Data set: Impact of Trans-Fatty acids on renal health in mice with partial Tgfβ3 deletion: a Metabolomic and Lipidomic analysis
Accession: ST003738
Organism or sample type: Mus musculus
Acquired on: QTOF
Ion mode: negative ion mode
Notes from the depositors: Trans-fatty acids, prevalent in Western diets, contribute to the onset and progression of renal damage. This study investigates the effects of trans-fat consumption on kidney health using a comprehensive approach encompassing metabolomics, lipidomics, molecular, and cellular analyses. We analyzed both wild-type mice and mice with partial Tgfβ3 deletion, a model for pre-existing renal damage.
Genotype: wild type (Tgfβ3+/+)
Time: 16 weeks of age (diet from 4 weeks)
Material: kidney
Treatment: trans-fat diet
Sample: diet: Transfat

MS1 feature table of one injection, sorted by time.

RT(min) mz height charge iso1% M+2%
28.23 435.817 1.1e3 - - -
28.23 206.942 1.1e3 - - -
28.23 450.846 1.0e3 - - -
28.24 276.899 1.7e3 - - -
28.24 692.958 1.0e3 - - -
28.26 180.916 2.3e3 - - -
28.26 130.928 1.9e3 - - -
28.28 248.882 2.1e3 - - -
28.28 289.932 1.2e3 - - -
28.28 534.806 1.0e3 - - -
28.29 56.944 1.4e3 - - -
28.29 126.936 1.0e3 - - -
28.33 250.982 1.4e3 - - -
28.33 624.753 1.1e3 - - -
28.33 136.863 1.1e3 - - -
28.33 606.790 1.0e3 - - -
28.34 226.966 1.7e3 - - -
28.34 352.924 1.1e3 - - -
28.36 339.988 2.9e3 - - -
28.36 351.904 1.2e3 - - -
28.38 439.814 1.7e3 - - -
28.38 276.893 1.5e3 - - -
28.38 805.069 1.1e3 - - -
28.38 221.025 1.1e3 - - -
28.38 377.947 1.1e3 - - -
28.38 523.988 1.0e3 - - -
28.39 225.897 1.3e3 - - -
28.39 470.825 1.2e3 - - -
28.39 124.929 1.2e3 - - -
28.41 392.881 1.3e3 - - -
28.41 70.999 1.2e3 - - -
28.41 184.920 1.1e3 - - -
28.41 494.868 1.1e3 - - -
28.43 326.877 1.9e3 - - -
28.43 952.106 1.2e3 1 70 -
28.43 206.941 1.1e3 - - -
28.43 608.037 1.0e3 - - -
28.44 94.981 2.9e3 - - -
28.44 134.988 1.5e3 - - -
28.44 116.986 1.4e3 - - -
